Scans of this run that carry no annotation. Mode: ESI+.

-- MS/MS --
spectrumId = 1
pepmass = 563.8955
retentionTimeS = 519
81.0328	34
103.0745	39
117.0884	57
187.1697	35
199.1686	56
215.1430	36
227.2002	999
228.2008	139
231.0891	59
255.2385	69
281.1576	32
282.2779	147
283.2899	45
299.3040	48
308.2404	38
310.3091	109
311.3036	36
323.2140	33
325.3128	40
328.3331	36
355.2072	46
480.3285	39
542.8260	50
560.3370	33
560.3747	47
561.3245	70
562.3269	67
563.8892	50

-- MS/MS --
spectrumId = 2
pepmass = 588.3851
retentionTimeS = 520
87.0471	44
101.0952	66
113.0886	61
115.1136	297
116.1144	49
117.0907	431
127.0779	39
147.1132	44
171.1387	79
173.1517	136
175.1342	274
183.1693	42
199.1725	90
204.1575	47
227.1989	379
229.2183	41
233.1765	118
245.9386	41
288.6977	39
311.3003	51
345.2198	56
349.2542	63
360.2830	41
563.3654	47
585.4122	68
585.9114	217
586.4031	145
588.3916	999

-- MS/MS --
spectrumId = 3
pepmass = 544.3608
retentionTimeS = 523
87.0432	33
117.0921	82
133.0845	70
159.0986	28
159.1366	40
169.0530	45
171.1361	25
177.1062	46
183.1743	29
221.1375	40
227.1997	341
228.2059	55
229.1426	28
235.1550	27
243.1921	26
244.1738	31
255.2379	69
256.2297	29
276.1057	25
283.2603	44
316.1188	35
359.2786	33
417.2487	39
447.2948	32
541.5435	36
541.8774	26
542.3816	34
544.3599	999

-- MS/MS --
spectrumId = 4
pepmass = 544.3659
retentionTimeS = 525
81.0300	83
98.9866	95
115.0642	95
117.0922	161
157.1043	155
177.0924	77
201.1694	56
215.1484	158
219.1223	59
244.1743	104
291.2175	74
302.2263	116
349.2697	54
493.1888	89
523.3160	110
523.4801	56
529.3935	143
535.2582	62
541.4603	62
541.5404	62
541.5668	62
542.4207	54
542.5416	54
544.3597	999

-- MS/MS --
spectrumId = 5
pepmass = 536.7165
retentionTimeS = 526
87.0464	133
101.0612	89
101.0950	110
108.0844	116
117.0905	127
133.0896	144
148.1198	82
172.1430	86
175.1342	370
190.9418	106
203.1312	99
215.1459	110
227.1999	315
233.1695	168
233.2175	92
256.2637	116
273.1684	110
281.2964	188
282.2809	999
287.0145	110
291.2108	103
299.3009	335
310.3022	154
311.2857	110
311.7155	86
346.2575	89
355.0741	113
525.2872	99

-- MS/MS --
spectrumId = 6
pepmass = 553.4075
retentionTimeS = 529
97.1033	81
115.0766	39
117.0905	205
133.0874	42
139.1503	48
153.0061	61
167.1075	42
173.1296	34
191.7758	61
213.1533	39
215.0876	52
227.1992	94
228.2027	65
267.2675	45
284.2914	37
295.2766	71
296.2587	74
317.8858	48
355.1902	45
519.5031	36
539.2553	42
548.9415	50
550.6260	142
551.3649	129
551.4889	34
551.5260	40
551.7083	55
553.4106	999

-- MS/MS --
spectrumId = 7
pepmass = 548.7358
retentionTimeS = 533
101.0929	86
115.0761	274
117.0903	999
137.1115	156
146.1112	163
175.1332	766
204.1568	86
206.9664	96
213.1527	96
228.2034	89
233.1732	358
242.2287	86
262.1989	112
268.2317	96
286.1972	121
289.1734	73
298.3420	83
299.3508	93
309.2832	102
311.2947	115
331.2497	83
341.1915	89
365.1613	102
367.2726	118
373.3557	80
469.3173	102
528.4841	105
546.4879	214

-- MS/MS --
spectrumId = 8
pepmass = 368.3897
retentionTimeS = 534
117.0883	103
144.1417	58
156.1351	84
163.1525	90
172.1592	64
201.1168	116
204.0863	103
251.1958	74
260.1513	74
284.8221	113
285.3222	68
289.1792	52
350.3133	84
355.0751	93
359.8446	74
368.3924	999

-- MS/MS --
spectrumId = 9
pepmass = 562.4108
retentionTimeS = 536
95.0905	40
117.0919	67
131.0747	47
146.1035	38
168.1156	42
216.1551	40
244.1729	67
260.2867	34
267.1750	46
271.1546	34
281.2961	103
281.8545	38
282.2801	999
283.2841	90
284.0750	38
299.3069	130
309.3318	226
310.3095	802
311.3014	71
327.3373	135
384.0901	34
403.2710	41
470.2299	40
476.3257	41
515.3168	49
559.3875	173
559.4609	48
560.3821	140

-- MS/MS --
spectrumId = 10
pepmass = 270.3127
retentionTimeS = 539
85.1012	97
114.1229	49
181.1230	40
227.9610	63
270.3148	999

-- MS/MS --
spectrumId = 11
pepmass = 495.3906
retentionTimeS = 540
80.9737	34
87.0414	91
98.9846	999
116.9960	63
117.0935	55
120.0909	45
127.1457	37
175.1131	26
175.1502	35
184.9718	32
240.1793	61
267.1738	63
267.2824	30
268.1816	99
283.1808	42
285.1797	40
315.1928	59
325.1817	34
381.3293	42
385.8055	55
435.3574	181
436.3672	48
439.2430	74
453.3315	30
457.3522	77
492.5522	58
493.2118	56
493.5705	37

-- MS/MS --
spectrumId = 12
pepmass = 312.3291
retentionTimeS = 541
95.0923	101
100.1136	77
131.0876	67
157.1427	84
177.1168	98
185.0723	98
194.1337	74
239.1500	91
251.2439	91
267.1445	87
270.2764	178
293.2072	141
310.2966	81
312.3266	999

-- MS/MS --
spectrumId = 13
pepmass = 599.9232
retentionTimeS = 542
81.0318	171
87.0450	431
99.0819	117
117.0942	276
166.0888	179
172.8893	105
178.1113	155
190.0861	124
200.9167	175
201.1338	159
213.0112	155
221.1389	132
227.2016	999
228.2036	474
229.1438	152
252.2033	136
253.1859	101
255.2325	816
256.2340	365
271.2281	105
301.1995	105
339.3213	109
360.2386	159
375.3684	136
477.8774	128
589.3453	155
591.9419	109
597.4210	295

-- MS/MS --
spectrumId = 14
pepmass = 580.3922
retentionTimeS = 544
81.0313	237
87.0469	92
89.0613	92
99.0804	121
108.0862	101
117.0930	309
131.0338	110
173.1520	84
182.1697	90
186.1248	84
215.1432	173
227.1991	413
228.2052	136
233.1762	162
244.1637	260
255.2320	182
256.2418	231
282.2754	237
284.2469	84
308.2953	115
324.2867	170
331.2390	133
371.2512	87
380.2506	95
488.3571	150
577.9125	167
578.4061	173
580.3923	999

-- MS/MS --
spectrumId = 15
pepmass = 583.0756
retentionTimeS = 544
81.0300	116
87.0463	90
99.0831	247
117.0890	183
118.0987	113
175.1302	134
194.2341	125
199.0765	99
227.1998	212
228.1204	96
244.1671	116
255.1645	107
255.2271	96
256.2368	128
257.2379	90
282.2811	209
310.3098	125
311.3009	148
390.2734	93
398.3999	110
398.7821	116
467.3201	119
535.5155	145
563.5450	186
580.3932	999
580.6316	110
580.8877	447
581.3863	317

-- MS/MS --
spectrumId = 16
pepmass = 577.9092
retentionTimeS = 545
81.0316	184
88.0484	157
99.0790	152
99.1143	152
108.0862	170
117.0908	769
171.0043	184
175.1323	543
186.1268	599
195.8051	152
207.1423	152
215.1427	396
227.2023	999
233.1756	447
244.1497	327
255.2326	769
256.2336	207
262.1973	189
273.1930	276
282.2803	221
290.8181	152
310.3075	152
324.3041	216
331.2290	152
341.3206	189
477.3086	157
575.4074	516
576.4079	207

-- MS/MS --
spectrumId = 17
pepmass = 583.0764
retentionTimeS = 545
118.0945	99
158.1298	55
174.1384	71
175.1300	87
177.1116	81
227.2005	182
243.1676	117
244.1742	61
245.9471	57
255.2331	180
256.2350	194
261.2147	73
282.2787	146
283.2635	97
286.8591	77
302.2079	107
311.2845	73
331.2071	85
341.3136	53
370.7464	63
506.3303	55
546.4681	55
563.3912	67
580.3869	999
580.8927	862
581.2867	95
581.3919	497
581.5559	65

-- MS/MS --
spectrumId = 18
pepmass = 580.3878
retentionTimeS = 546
81.0308	75
87.0424	136
100.0841	48
101.0975	104
117.0896	134
157.1020	50
213.1138	61
213.1620	86
226.0589	45
227.2025	101
228.2069	53
244.1685	86
245.1700	56
247.8234	50
255.2324	267
259.9257	64
273.1863	87
282.2816	83
283.2617	189
302.7116	64
310.3190	86
397.7359	50
523.2580	55
563.3742	56
577.3186	45
578.4185	112
578.8857	47
580.3911	999

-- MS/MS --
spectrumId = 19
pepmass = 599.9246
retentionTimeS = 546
87.0462	373
115.0827	134
117.0923	155
145.0930	134
167.1054	116
179.9987	95
199.1682	151
213.9815	127
227.2005	908
228.2041	155
255.2339	999
264.9915	120
267.0894	116
273.1867	116
283.2581	281
337.2209	120
489.3012	116
501.3049	106
553.4574	113
557.2835	141
597.8876	95
597.9504	341
598.3970	141
599.9221	352

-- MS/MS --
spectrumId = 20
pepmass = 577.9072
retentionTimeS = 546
81.0299	217
87.0460	246
89.0602	179
101.0786	154
117.0884	883
166.1280	203
170.1112	154
171.1181	164
175.1346	463
186.1248	338
190.9026	154
193.1629	236
199.1782	174
215.1478	270
221.1559	198
227.2010	700
233.1713	304
255.2335	999
273.1942	164
282.2767	294
291.2113	314
313.2073	270
324.2914	227
367.7428	159
369.2498	183
371.2321	179
575.3863	328
577.9075	203

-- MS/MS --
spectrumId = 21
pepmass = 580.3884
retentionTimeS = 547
115.0718	70
117.0921	170
175.1329	123
183.1853	37
185.1151	34
200.1235	36
210.8831	36
227.2027	124
228.2109	45
228.8166	37
240.0467	41
255.2322	120
256.2384	43
282.2775	73
283.2596	69
324.2953	34
337.2282	38
341.2154	37
341.3217	33
526.3492	33
570.4009	50
577.3445	33
577.3983	37
577.4567	57
577.9111	69
578.4137	54
580.3878	999

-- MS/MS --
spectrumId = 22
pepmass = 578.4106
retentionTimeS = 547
81.0334	381
87.0452	418
115.0838	237
117.0904	999
118.0962	219
133.0862	225
140.9673	262
175.1345	556
177.1133	300
186.1258	275
195.1511	262
195.8103	337
204.1679	287
215.1453	762
227.2011	649
244.1662	400
255.2260	456
256.2412	225
273.1775	456
282.2764	356
283.2549	281
302.2068	243
310.3069	300
333.2367	219
346.2490	325
575.3857	668
576.3903	268
578.4106	681

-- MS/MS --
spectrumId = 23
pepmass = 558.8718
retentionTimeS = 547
87.0434	180
88.0477	107
93.0708	107
108.0871	88
117.0906	126
124.0880	999
125.0670	107
125.0914	149
183.1772	92
190.9040	207
193.1244	122
199.1652	103
221.8926	92
227.1995	325
251.0997	119
255.2326	126
267.1695	161
279.0823	84
295.0806	142
301.2000	100
349.3579	103
503.3492	103
555.3696	134
555.5146	84
555.9182	103
556.3702	218
557.3655	142
558.8799	804

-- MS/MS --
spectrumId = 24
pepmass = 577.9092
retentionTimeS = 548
80.9519	149
81.0313	514
87.0467	201
117.0939	467
175.1338	999
186.1240	434
199.1698	257
208.0902	154
215.1441	238
227.2017	509
233.1779	448
244.1723	233
255.2327	556
282.2784	331
296.2644	205
304.2038	154
310.3029	201
324.2907	163
327.3379	201
390.2548	154
476.3498	215
478.8420	159
487.3380	201
575.3801	388
575.4148	770
576.3130	154
576.4006	364
577.9088	210

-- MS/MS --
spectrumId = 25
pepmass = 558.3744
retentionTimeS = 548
87.0466	200
110.1070	55
124.0882	577
131.1216	92
145.0897	95
184.0704	75
213.1303	57
221.1398	57
227.2018	155
228.2020	55
233.1740	53
255.2344	336
259.1656	57
261.1631	58
345.2198	65
389.0601	67
447.2622	67
485.3049	55
495.3754	55
505.3271	67
511.3862	74
539.2589	87
541.3967	68
555.3204	60
555.9141	90
556.3829	172
556.4355	67
558.3766	999

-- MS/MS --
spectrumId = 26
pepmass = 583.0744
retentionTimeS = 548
117.0936	120
144.1126	83
175.1351	158
186.1242	163
213.1723	46
215.1329	59
237.0631	46
242.1268	51
244.1665	56
255.2308	65
259.1707	83
263.2399	49
281.2767	67
301.2039	56
311.3192	54
323.2616	49
325.2225	59
331.2089	48
371.0811	51
371.2318	56
399.2603	62
413.4018	61
433.3114	56
436.3467	57
580.3920	999
580.8922	661
581.3935	363
581.5421	80

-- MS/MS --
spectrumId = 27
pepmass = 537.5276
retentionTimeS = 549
87.0435	70
102.1301	64
117.0937	62
129.0756	56
133.0870	110
141.0866	99
177.1126	64
200.9109	75
227.2009	158
251.0495	70
253.2729	75
255.1970	75
256.2753	145
257.2681	64
281.3022	279
282.2784	999
282.3117	70
283.2830	322
291.2177	67
299.3081	210
300.3167	67
310.3102	56
331.0766	183
371.1115	105
506.4708	56
524.5026	67
535.5198	72
537.5347	330

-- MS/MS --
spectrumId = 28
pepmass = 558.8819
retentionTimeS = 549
87.0435	653
98.9824	171
101.1003	151
117.0900	123
124.0875	999
125.0910	183
175.1237	111
185.0378	104
201.1135	88
204.1363	111
226.1259	131
227.2004	247
252.2696	88
256.2353	115
262.1738	115
279.2358	100
293.1189	108
363.2404	84
390.7398	163
414.2364	123
439.2551	159
468.5594	96
485.3097	100
511.1531	96
556.3629	291
556.4397	104
557.2935	96
558.8817	800

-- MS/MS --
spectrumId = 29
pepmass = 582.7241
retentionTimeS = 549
115.0763	103
117.0904	190
157.1025	107
186.1283	146
203.1258	143
215.1483	90
244.1707	103
248.1643	110
258.1645	87
264.2690	87
266.2243	103
297.2859	103
302.6883	127
311.3240	90
324.2878	137
325.3002	90
327.3322	123
350.0712	97
414.1116	93
429.2718	143
467.3007	117
476.3411	103
558.0049	140
579.5300	133
580.3346	93
580.3917	999
580.5657	123
580.8874	686

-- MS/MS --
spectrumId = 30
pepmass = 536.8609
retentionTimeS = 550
101.0726	57
109.1023	66
115.0765	71
151.0940	57
175.1434	82
198.9063	107
203.1241	85
224.0641	68
227.2028	268
233.1684	71
254.2512	71
255.2323	156
268.0152	71
281.3005	66
282.2766	999
282.3214	99
283.2866	244
299.3033	79
300.3152	63
311.2903	183
342.7702	74
349.0838	68
359.2960	82
439.3148	99
519.3213	68
519.5288	71
534.5454	71
536.8604	131

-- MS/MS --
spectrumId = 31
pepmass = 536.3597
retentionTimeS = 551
76.0771	99
98.9857	72
115.0786	78
115.1112	72
118.0845	96
175.1465	78
185.1528	78
197.9288	93
198.9127	247
221.1392	120
227.2017	184
254.2487	162
255.2325	171
261.1629	111
281.2929	286
282.2810	999
283.2805	114
299.2505	75
299.3094	253
300.3062	72
367.3503	105
367.3773	87
381.3044	75
409.2995	78
521.3950	90
533.8503	99
534.5419	102
536.3585	259

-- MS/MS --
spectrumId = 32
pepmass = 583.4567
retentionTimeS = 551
117.0874	103
154.1283	113
177.1176	127
186.1208	192
188.1238	92
199.1662	110
215.1470	99
215.1698	96
227.9400	96
233.1751	140
244.1632	96
280.2592	120
280.2778	96
296.2888	92
302.2068	99
313.2000	257
325.2949	103
327.3359	99
417.2565	103
436.1860	103
466.3148	110
467.7992	103
580.4003	157
580.8893	127
581.4337	250
581.5753	233
581.9003	120
583.4590	999

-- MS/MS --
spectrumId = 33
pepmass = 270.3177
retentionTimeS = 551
148.0820	60
170.0790	39
251.0767	41
270.3160	999

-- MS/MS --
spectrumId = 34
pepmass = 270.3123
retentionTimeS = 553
157.0621	999
230.1070	913

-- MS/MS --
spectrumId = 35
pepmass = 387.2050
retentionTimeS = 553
82.9493	302
184.1670	275
213.1068	183
243.8955	165
283.1520	183
314.1904	211
322.3219	321
332.9962	192
341.1892	385
356.1015	321
367.0891	275
369.2991	211
384.3821	202
385.2585	999

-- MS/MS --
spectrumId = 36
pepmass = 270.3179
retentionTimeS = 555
85.1049	27
102.0898	19
159.1546	27
270.3159	999

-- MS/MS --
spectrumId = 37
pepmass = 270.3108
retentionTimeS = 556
85.1025	69
102.0891	36
210.1832	28
227.1151	52
254.2424	40
268.2562	48
270.3147	999

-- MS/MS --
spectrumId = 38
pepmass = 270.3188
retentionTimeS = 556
113.1299	40
147.1195	44
148.0888	76
158.1520	45
195.1035	35
251.2039	64
270.3151	999

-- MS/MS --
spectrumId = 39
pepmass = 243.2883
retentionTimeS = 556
85.1023	742
185.0751	119
243.2848	999

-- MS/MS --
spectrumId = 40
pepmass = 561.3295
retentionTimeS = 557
117.0912	36
124.0878	272
161.0998	47
173.1231	36
180.0245	56
227.1500	35
227.1994	88
248.2575	31
271.1540	40
281.2919	93
282.2808	999
283.2825	82
294.9983	31
299.3106	256
309.3282	176
310.2611	33
310.3107	818
311.3043	86
327.3411	191
387.2459	36
437.7935	39
485.3369	47
515.3187	59
516.3279	56
543.3621	32
558.4943	52
559.3864	578
559.5099	46

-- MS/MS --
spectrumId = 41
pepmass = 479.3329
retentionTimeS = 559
86.1045	26
87.0445	33
89.0613	25
98.9846	999
116.9970	127
123.0062	41
124.9369	34
191.1783	41
199.1669	30
207.0220	36
227.1712	30
256.2719	47
267.1441	37
267.1745	261
268.1778	30
271.1266	48
286.1710	25
311.1310	26
349.2538	33
359.3120	38
421.2200	26
431.3556	47
435.3654	298
436.3619	77
437.3575	45
458.4081	29
477.1781	44
477.3972	23

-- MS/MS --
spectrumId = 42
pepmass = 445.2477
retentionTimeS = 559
137.1319	49
153.0353	86
162.0617	70
177.0943	110
191.1241	61
226.0630	123
295.1921	83
343.2195	52
353.2120	58
400.2230	55
427.3664	64
443.1593	80
443.3322	558
445.2413	999

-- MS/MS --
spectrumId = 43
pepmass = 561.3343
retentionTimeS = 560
87.0423	42
98.9871	36
124.0870	243
125.0812	39
125.0985	63
126.0653	34
140.0311	46
200.1992	43
254.2521	39
281.2925	272
282.2791	999
283.2773	55
285.2084	36
299.3016	216
309.3296	170
310.3110	461
327.3280	79
365.1272	45
399.2281	49
515.3364	55
533.9138	37
540.5523	39
542.3671	36
550.3928	64
557.5227	36
559.3836	610
559.5209	116
561.3301	649

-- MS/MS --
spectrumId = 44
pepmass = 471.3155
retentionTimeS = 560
87.0428	999
137.0612	999
151.1104	732
153.0695	766
385.0424	533
386.1494	766
416.4354	866
427.2636	899
433.3552	766
468.2659	965
468.3674	566
468.5254	932
469.3038	766
469.3813	832
469.8134	799

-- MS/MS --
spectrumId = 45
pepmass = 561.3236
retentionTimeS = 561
89.0630	62
124.0381	51
124.0867	153
125.0913	69
166.0931	51
219.9028	53
255.2253	53
269.2715	58
281.2976	179
282.2310	38
282.2784	884
283.2634	47
299.3078	175
309.2834	44
309.3279	146
309.9737	40
310.3112	999
327.3395	241
420.9830	80
503.3309	60
515.3144	86
558.3572	40
559.3258	51
559.3769	523
559.5119	148
561.3263	762

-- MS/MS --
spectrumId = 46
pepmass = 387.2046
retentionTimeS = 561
96.0923	63
100.0484	82
209.0995	75
339.3435	54
349.0799	65
353.2061	44
385.2521	280
387.1999	999

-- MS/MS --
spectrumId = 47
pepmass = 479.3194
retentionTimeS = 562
80.9726	60
98.9845	999
116.9961	32
145.0888	39
146.9096	36
155.0507	47
185.1010	44
223.0704	44
228.2230	24
267.1728	232
268.1727	33
283.1702	24
283.2586	41
311.2240	35
332.2901	27
365.1440	26
421.2201	29
435.3634	211
436.3519	29
459.2797	33
477.1927	29
477.2824	39
479.3178	412

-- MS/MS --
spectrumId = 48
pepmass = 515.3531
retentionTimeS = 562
88.0776	74
98.9841	83
108.0870	102
125.0976	50
176.9683	78
228.1717	57
247.1499	45
256.2586	52
275.1932	55
284.2811	59
311.2999	52
327.2205	76
364.3636	62
373.2064	50
436.9866	57
458.9949	76
460.3324	52
469.2152	55
469.3052	55
470.3599	48
477.7902	59
495.4915	81
509.4311	59
512.5104	209
512.9604	71
513.3996	90
513.8399	48
515.3528	999

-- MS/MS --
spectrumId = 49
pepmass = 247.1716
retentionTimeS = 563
107.0607	68
124.0861	999
125.0720	70
148.0873	374
189.1162	41
230.9754	124

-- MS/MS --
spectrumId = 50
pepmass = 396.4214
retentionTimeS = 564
83.0845	81
131.1248	63
151.1470	46
172.1670	60
195.1210	125
213.1832	70
221.1557	90
242.2871	53
259.2498	67
281.1207	60
354.3687	49
394.2189	102
396.4227	999

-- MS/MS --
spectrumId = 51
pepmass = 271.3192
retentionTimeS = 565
110.1118	920
123.0759	447
189.7886	999
214.1845	710
254.2407	500

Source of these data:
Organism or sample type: Homo sapiens
Mass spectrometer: maXis
Study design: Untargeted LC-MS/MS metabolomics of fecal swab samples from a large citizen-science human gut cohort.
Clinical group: healthy
Extract: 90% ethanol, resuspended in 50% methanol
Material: feces
Title: AmericanGut3K dataset
